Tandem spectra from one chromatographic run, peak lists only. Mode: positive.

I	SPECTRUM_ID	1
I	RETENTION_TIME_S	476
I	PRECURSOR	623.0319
         m/z    intensity
    623.0309          100
    540.0031           90
    477.9842           34
    558.0151           28
    393.9621           27
    475.9889           21
    455.9823           20
    413.9692           14
    415.9664           13
    541.0071           12
$$$$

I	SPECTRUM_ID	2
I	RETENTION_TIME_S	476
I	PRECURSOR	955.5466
         m/z    intensity
    955.5450          100
    679.3326           10
    680.3337            3
    639.4011            1
    793.4891            1
    681.3309            1
    184.0515            1
    333.2317            1
    325.2055            1
    355.2121            1
$$$$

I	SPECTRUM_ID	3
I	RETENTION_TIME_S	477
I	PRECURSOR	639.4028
         m/z    intensity
    325.2015          100
    639.4041           49
    326.2065           21
    500.4827           16
    324.1934           14
    518.4892           13
    339.1814           13
    637.3914           10
    341.1970           10
    355.1783           10
$$$$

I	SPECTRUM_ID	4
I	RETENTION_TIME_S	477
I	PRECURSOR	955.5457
         m/z    intensity
    955.5458          100
    679.3326           11
    680.3372            4
    793.4933            1
    681.3348            1
    517.2749            1
    486.2502            1
    794.4955            1
    333.2298            1
$$$$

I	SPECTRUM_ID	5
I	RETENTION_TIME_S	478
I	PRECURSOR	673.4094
         m/z    intensity
    340.1900          100
    673.4118           70
    341.1961           66
    356.1861           61
    357.1922           42
    213.0696           41
    339.1823           32
    355.2139           28
    255.1194           21
    355.1771           19
$$$$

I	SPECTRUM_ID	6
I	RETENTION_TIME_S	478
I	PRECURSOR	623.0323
         m/z    intensity
    623.0315          100
    540.0034           80
    477.9850           28
    558.0135           25
    475.9887           17
    393.9646           15
    455.9799           13
    415.9641           11
    413.9694            9
    331.9419            9
$$$$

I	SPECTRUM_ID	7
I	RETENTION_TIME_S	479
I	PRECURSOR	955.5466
         m/z    intensity
    955.5464          100
    679.3313            8
    653.3147            4
    680.3358            3
    705.3493            2
    654.3196            2
    793.4966            1
    333.2296            1
    639.4019            1
    517.2774            1
$$$$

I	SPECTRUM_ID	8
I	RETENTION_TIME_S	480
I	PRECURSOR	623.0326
         m/z    intensity
    623.0308          100
    540.0045           76
    477.9842           30
    558.0151           25
    455.9817           19
    475.9879           17
    393.9627           16
    541.0048           11
    415.9654           10
    413.9685           10
$$$$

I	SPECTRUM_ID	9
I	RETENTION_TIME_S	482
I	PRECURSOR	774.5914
         m/z    intensity
    774.5911          100
    184.0510           39
    104.0746           16
    307.2140           14
    132.0729            9
    185.0527            5
    285.2049            3
    178.0832            3
    131.0573            3
    133.0739            3
$$$$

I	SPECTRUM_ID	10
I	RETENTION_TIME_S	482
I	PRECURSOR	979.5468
         m/z    intensity
    979.5458          100
    677.3143            6
    705.3496            5
    706.3496            3
    678.3204            3
    405.1304            1
    817.4922            1
    707.3518            1
    818.4921            1
$$$$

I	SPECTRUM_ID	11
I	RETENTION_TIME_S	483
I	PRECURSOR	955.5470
         m/z    intensity
    955.5472          100
    653.3177            7
    359.2494            5
    331.2160            4
    705.3433            3
    161.1078            3
    641.4108            3
    654.3163            2
    639.4038            2
    267.1952            2
$$$$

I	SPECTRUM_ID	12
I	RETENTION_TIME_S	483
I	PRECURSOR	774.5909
         m/z    intensity
    774.5923          100
    184.0514           45
    104.0744           17
    132.0737            9
    185.0543            4
    731.5009            3
    771.6146            2
    307.2146            2
    186.0572            2
    732.5220            1
$$$$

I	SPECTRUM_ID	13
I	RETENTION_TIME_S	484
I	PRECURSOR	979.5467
         m/z    intensity
    979.5460          100
    677.3167            9
    705.3514            6
    678.3181            3
    184.0504            2
    706.3562            2
    817.4982            2
    341.2035            1
    405.1291            1
    977.6174            1
$$$$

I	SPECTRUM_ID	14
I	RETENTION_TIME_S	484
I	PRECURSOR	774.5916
         m/z    intensity
    774.5899          100
    184.0513           52
    104.0750           18
    132.0741           10
    185.0537            8
    731.5070            2
    186.0539            2
    771.6017            2
    307.2156            2
    163.9829            2
$$$$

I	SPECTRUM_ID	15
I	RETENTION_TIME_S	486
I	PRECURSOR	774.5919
         m/z    intensity
    774.5920          100
    184.0512           68
    104.0746           19
    132.0728            9
    185.0546            7
    186.0560            3
    731.5021            3
    771.6135            3
    772.5981            2
    307.2112            2
$$$$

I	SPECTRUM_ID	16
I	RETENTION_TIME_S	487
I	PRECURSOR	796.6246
         m/z    intensity
    184.0509          100
    104.0747           18
    796.6249            8
    185.0536            6
    132.0730            6
    178.0834            2
    124.9709            1
    794.5989            1
    472.3565            1
    186.0545            1
$$$$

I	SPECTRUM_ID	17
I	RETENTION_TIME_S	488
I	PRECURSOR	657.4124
         m/z    intensity
    654.5679          100
    655.5710           52
    341.1980           51
    657.4138           50
    655.4015           22
    339.1833           21
    355.1794           20
     84.9930           15
    339.2424           15
    353.1989           14
$$$$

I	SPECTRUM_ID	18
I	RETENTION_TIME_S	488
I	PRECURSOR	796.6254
         m/z    intensity
    184.0509          100
    104.0747           16
    185.0539            8
    796.6248            7
    132.0739            7
    124.9703            2
    794.6050            2
     86.0606            2
    186.0568            1
    472.3579            1
$$$$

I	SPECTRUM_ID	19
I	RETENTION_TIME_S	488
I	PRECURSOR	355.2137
         m/z    intensity
    355.2126          100
    230.1213            6
    165.0634            3
    170.0867            3
    131.0556            3
    109.0704            3
    310.2954            3
    119.0561            3
    185.1135            3
    157.0760            3
$$$$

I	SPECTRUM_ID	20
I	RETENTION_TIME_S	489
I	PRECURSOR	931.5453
         m/z    intensity
    931.5447          100
    655.3301            7
    679.3350            5
    656.3312            3
    566.5502            3
    680.3342            2
    184.0517            2
    769.4913            2
    567.5554            1
    657.3396            1
$$$$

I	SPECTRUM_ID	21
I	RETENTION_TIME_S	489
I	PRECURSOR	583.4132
         m/z    intensity
    171.0934          100
    145.0744           95
    333.2298           95
    121.0708           93
    309.2298           92
    133.0727           88
    209.1122           84
    157.0763           83
    241.1777           82
    173.1098           81
$$$$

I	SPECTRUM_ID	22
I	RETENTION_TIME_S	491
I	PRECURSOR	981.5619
         m/z    intensity
    981.5612          100
    679.3320            7
    680.3372            3
    705.3486            3
    819.5066            2
    706.3589            1
    681.3415            1
    347.0812            1
    334.2353            1
    333.2312            1
$$$$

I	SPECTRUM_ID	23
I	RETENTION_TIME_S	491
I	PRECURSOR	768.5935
         m/z    intensity
    184.0509          100
    765.4572           60
    766.4617           35
    489.2419           10
    517.2743            7
    768.5956            6
    185.0544            6
    518.2791            2
    490.2431            2
    124.9699            2
$$$$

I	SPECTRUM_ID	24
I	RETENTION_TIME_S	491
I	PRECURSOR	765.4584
         m/z    intensity
    765.4580          100
    184.0509           99
    489.2421           14
    517.2745           14
    518.2792            5
    490.2457            4
    185.0543            4
    428.3678            2
    124.9706            2
    321.3023            2
$$$$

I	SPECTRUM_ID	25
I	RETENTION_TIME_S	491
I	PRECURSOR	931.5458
         m/z    intensity
    931.5447          100
    566.5554            9
    184.0503            6
    679.3274            6
    765.4573            6
    680.3378            6
    655.3323            4
    567.5532            4
    929.6770            4
    928.6474            3
$$$$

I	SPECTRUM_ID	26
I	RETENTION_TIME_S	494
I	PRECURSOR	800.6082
         m/z    intensity
    800.6074          100
    184.0511           24
    104.0747           20
    132.0735           10
    185.0549            3
    178.0851            2
    333.2327            2
    797.6282            2
     86.0616            1
    472.3608            1
$$$$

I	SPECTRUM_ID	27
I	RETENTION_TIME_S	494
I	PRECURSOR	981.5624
         m/z    intensity
    981.5612          100
    679.3342            7
    705.3461            4
    184.0526            2
    706.3471            2
    680.3353            2
    978.6646            2
    979.6585            1
    819.5222            1
    681.3384            1
$$$$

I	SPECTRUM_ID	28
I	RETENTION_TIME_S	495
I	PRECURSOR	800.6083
         m/z    intensity
    800.6078          100
    104.0745           22
    184.0509           20
    132.0738            8
    185.0536            2
    178.0851            2
    544.3634            1
    472.3613            1
     86.0617            1
    105.0782            1
$$$$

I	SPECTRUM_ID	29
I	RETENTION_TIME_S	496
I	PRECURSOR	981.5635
         m/z    intensity
    981.5625          100
    679.3309            3
    731.3625            3
    653.3149            2
    184.0514            2
    819.5070            1
    732.3616            1
    680.3347            1
    820.4990            1
    979.6605            1
$$$$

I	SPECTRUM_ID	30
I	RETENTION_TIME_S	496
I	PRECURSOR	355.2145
         m/z    intensity
    355.2135          100
    353.1645            5
    145.0757            5
    148.0605            4
    135.0895            3
    107.0561            3
$$$$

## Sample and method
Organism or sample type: Sarcophyton glaucum
MS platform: maXis
Latitude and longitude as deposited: 7.21 N, 134.38 E
Method: C18 reverse phase, ESI positive, maXis
Genotype: clade D
Material: soft coral tissue, dried
Extract: dichloromethane-methanol (1:1)
Project: Sarcophyton coral samples from Palau
